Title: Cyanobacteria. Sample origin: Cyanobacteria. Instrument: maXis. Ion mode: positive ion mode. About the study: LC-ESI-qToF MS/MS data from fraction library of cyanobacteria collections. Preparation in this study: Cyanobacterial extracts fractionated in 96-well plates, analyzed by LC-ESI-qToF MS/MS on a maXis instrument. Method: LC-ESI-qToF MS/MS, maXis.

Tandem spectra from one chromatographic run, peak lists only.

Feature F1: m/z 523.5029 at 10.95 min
Peak m/z	125.133	203.101	455.312	456.316	457.320	520.582	521.300	521.339	521.587
abundance	45	52	999	492	72	49	62	46	44

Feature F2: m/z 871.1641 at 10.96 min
Peak m/z	438.502	439.505	441.297	442.299	443.301	455.313	456.314	457.318	533.253	534.261	592.270	593.275	594.278
abundance	349	163	967	243	46	999	259	59	126	71	155	317	99

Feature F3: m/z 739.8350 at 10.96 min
Peak m/z	158.961	159.968	226.950	305.174	306.173	306.887	307.224	308.226	309.227	310.232	310.288	359.144	362.933	391.237	430.909	433.321	445.529	455.313	456.315	457.318	469.924	537.897	573.855	613.472	697.540	736.506	737.391	737.501
abundance	46	47	88	163	48	54	999	174	94	53	48	44	44	46	73	55	46	656	200	49	50	49	46	57	60	51	68	130

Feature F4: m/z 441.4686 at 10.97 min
Peak m/z	168.895	197.974	214.252	215.262	242.283	249.240	306.902	316.158	438.248	438.503	439.238	439.309	439.507
abundance	51	42	65	50	74	43	44	42	47	999	79	42	538

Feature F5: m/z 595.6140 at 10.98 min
Peak m/z	163.000	175.063	184.891	207.028	223.064	225.051	226.947	232.090	243.128	265.029	283.050	285.016	297.076	299.069	300.064	303.232	309.998	320.183	349.203	355.074	356.064	362.929	456.318	457.314	492.550	525.289	549.416	593.166
abundance	342	356	335	727	308	489	524	328	405	342	852	328	762	762	370	356	363	342	335	601	384	615	999	398	356	370	370	328

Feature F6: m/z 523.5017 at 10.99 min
Peak m/z	455.313	456.317	457.317
abundance	999	431	104

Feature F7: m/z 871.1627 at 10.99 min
Peak m/z	438.503	439.507	441.298	442.301	455.313	456.317	457.319	533.252	534.259	592.268	593.277	594.278
abundance	277	84	829	174	999	221	41	149	50	97	263	71

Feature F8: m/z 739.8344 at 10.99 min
Peak m/z	119.087	158.962	200.949	243.941	261.037	302.172	303.198	306.888	307.224	308.228	315.165	320.874	355.260	371.163	376.228	383.258	430.914	454.779	455.314	456.319	457.331	515.270	603.504	674.806	692.819	704.980	736.489	737.509
abundance	45	43	42	46	47	49	55	42	999	216	51	55	43	50	49	45	46	57	359	78	57	47	53	44	55	51	45	75

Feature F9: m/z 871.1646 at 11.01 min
Peak m/z	438.503	439.508	441.299	442.301	455.315	456.317	533.257	592.271	593.276	594.281
abundance	210	85	954	244	999	210	77	102	337	85

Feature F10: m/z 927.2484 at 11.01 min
Peak m/z	175.957	183.117	226.949	227.208	234.195	242.278	254.130	262.276	273.195	292.971	297.096	383.172	388.841	423.139	430.908	455.314	456.320	471.310	484.397	487.191	494.566	495.570	496.571	498.910	520.137	537.242	583.904	787.839
abundance	64	49	338	73	48	48	54	48	59	55	55	51	50	49	75	70	70	48	51	53	999	496	140	62	53	49	47	65

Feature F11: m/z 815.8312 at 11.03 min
Peak m/z	129.987	135.014	158.959	199.145	215.104	226.954	230.981	243.936	249.152	260.975	271.979	294.928	303.189	362.803	363.933	381.215	381.926	386.251	447.911	455.314	456.309	540.882	556.349	584.440	681.769	777.975	785.519	812.553
abundance	320	414	398	312	382	765	328	343	382	320	320	320	359	343	375	320	320	382	679	999	359	382	406	367	375	343	343	538

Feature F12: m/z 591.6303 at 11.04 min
Peak m/z	157.079	159.048	167.102	226.956	251.185	253.052	260.015	275.151	298.169	375.259	386.376	391.225	392.221	403.241	432.292	433.306	437.306	447.273	449.295	455.310	456.314	457.315	458.324	484.172	525.311	536.323	547.272	589.425
abundance	77	87	95	104	122	128	91	79	93	81	79	158	79	85	81	97	81	85	87	999	422	93	83	106	158	79	89	173
